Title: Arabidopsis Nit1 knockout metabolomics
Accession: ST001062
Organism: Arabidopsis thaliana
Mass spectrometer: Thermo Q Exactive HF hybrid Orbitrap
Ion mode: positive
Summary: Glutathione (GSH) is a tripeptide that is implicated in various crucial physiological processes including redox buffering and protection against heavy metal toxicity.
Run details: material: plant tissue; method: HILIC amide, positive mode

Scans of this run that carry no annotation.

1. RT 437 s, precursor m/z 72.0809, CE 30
```text
72.0808: 1000
55.0546: 12
```

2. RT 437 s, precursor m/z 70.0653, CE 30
```text
70.0652: 1000
68.0496: 18
```

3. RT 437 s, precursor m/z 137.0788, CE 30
```text
73.0842: 1000
72.0809: 498
120.0564: 187
71.0687: 85
137.0825: 35
102.0459: 34
70.0655: 27
```

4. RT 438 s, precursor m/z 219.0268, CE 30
```text
219.0268: 1000
215.1319: 477
100.2664: 67
```

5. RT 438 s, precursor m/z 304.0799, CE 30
```text
304.0795: 1000
218.8731: 19
76.0169: 7
76.0209: 7
56.8926: 5
```

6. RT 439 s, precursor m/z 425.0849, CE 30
```text
425.0848: 1000
213.7924: 26
```

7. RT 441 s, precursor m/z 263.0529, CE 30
```text
263.0530: 1000
215.0474: 50
126.0911: 12
209.1255: 11
51.0086: 10
```

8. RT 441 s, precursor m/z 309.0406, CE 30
```text
309.0407: 1000
264.9962: 14
146.9849: 8
204.7707: 8
```

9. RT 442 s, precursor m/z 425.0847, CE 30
```text
425.0847: 1000
216.4573: 19
```

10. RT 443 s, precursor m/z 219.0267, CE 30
```text
219.0265: 1000
213.8715: 560
213.8468: 384
113.1247: 126
174.1334: 122
52.0453: 111
```

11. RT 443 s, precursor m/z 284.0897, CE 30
```text
284.0904: 1000
216.2314: 65
```

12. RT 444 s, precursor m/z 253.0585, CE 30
```text
253.0585: 1000
217.1695: 47
152.0128: 11
186.0968: 11
```

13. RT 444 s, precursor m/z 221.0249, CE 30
```text
221.0246: 1000
175.0872: 330
158.0598: 82
106.9317: 57
```

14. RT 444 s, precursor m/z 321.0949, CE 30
```text
321.0947: 1000
217.8447: 13
```

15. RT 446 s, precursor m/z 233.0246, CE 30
```text
233.0246: 1000
213.7079: 261
52.5227: 34
121.2287: 33
91.2883: 33
131.1275: 32
```

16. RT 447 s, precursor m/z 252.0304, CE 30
```text
252.0303: 1000
63.0048: 7
63.0086: 6
```

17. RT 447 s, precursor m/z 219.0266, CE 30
```text
216.9019: 1000
219.0265: 275
100.0922: 195
```

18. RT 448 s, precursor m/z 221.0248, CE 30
```text
221.0258: 1000
61.5566: 96
75.2655: 89
104.2940: 86
86.2065: 79
58.2596: 79
63.9115: 73
```

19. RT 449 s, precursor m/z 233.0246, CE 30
```text
233.0245: 1000
142.9960: 46
216.0853: 42
102.0684: 26
```

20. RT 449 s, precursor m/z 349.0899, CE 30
```text
349.0899: 1000
216.0540: 8
```

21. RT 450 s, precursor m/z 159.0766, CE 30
```text
141.0660: 1000
123.0554: 644
111.0554: 635
95.0605: 179
96.0526: 161
142.0040: 133
159.0760: 94
81.0448: 92
106.0484: 68
95.0499: 31
82.0527: 31
54.0424: 29
131.1181: 26
53.0390: 21
```

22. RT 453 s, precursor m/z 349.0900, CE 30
```text
349.0896: 1000
216.7792: 9
```

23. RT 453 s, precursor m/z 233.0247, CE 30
```text
233.0261: 1000
74.0602: 721
104.1073: 346
215.1393: 165
216.0870: 132
```

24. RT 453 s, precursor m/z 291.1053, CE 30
```text
291.1051: 1000
72.7728: 10
```

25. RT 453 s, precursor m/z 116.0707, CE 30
```text
70.0653: 1000
116.0707: 250
```

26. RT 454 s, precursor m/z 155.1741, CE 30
```text
155.1741: 1000
87.0442: 344
69.1374: 261
```

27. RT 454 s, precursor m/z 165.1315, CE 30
```text
165.1314: 1000
103.0391: 148
105.1103: 37
85.0285: 25
123.0444: 8
```

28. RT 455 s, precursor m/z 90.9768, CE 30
```text
65.7660: 1000
67.4790: 890
61.4071: 879
63.2857: 837
69.4253: 751
```

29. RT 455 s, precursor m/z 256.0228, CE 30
```text
152.9594: 1000
256.0226: 98
```

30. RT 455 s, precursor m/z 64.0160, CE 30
```text
51.6866: 1000
51.5996: 965
```
